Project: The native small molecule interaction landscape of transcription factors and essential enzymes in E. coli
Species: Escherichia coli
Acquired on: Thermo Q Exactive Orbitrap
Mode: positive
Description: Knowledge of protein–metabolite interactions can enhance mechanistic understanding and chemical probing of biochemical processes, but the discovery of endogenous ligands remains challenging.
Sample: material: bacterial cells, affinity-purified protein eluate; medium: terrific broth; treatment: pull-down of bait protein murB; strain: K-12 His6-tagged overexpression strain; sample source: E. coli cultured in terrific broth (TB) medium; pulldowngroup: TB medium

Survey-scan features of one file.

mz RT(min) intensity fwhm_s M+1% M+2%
220.894 3.05 3.7e4 8 - -
317.210 3.07 2.9e4 10 - -
603.952 3.09 3.3e4 14 - -
415.131 3.09 3.1e4 8 - -
509.139 3.11 5.2e4 15 - -
304.026 3.11 4.4e4 9 - -
132.138 3.13 6.1e4 91 - -
221.891 3.13 3.7e4 8 - -
234.076 3.16 4.3e4 33 - -
118.020 3.18 3.2e4 14 - -
233.079 3.18 3.1e4 8 - -
192.052 3.22 7.8e4 47 - -
178.158 3.22 3.2e4 13 - -
116.107 3.22 2.8e4 9 - -
877.817 3.26 6.7e4 55 - -
220.894 3.26 2.9e4 10 - -
200.219 3.28 3.1e4 13 - -
204.246 3.31 5.8e4 24 - -
117.986 3.31 5.3e4 65 - -
146.153 3.33 4.4e4 13 - -
159.149 3.33 4.0e4 12 - -
121.130 3.33 4.0e4 18 - -
162.148 3.33 3.1e4 17 - -
224.257 3.37 3.3e4 18 - -
402.295 3.39 6.0e4 12 - -
151.131 3.41 4.2e4 12 - -
317.210 3.41 4.0e4 13 - -
238.080 3.41 4.0e4 12 - -
105.131 3.41 3.0e4 17 - -
298.017 3.46 4.4e4 8 - -
372.284 3.50 9.2e4 15 - -
194.117 3.52 4.1e4 20 - -
531.148 3.54 5.7e4 41 - -
155.117 3.54 4.7e4 13 - -
222.086 3.56 5.8e4 37 - -
404.179 3.56 4.3e4 18 - -
240.221 3.58 4.2e4 12 - -
344.019 3.63 4.0e4 18 - -
152.070 3.63 3.8e4 9 - -
241.230 3.65 4.7e4 22 - -
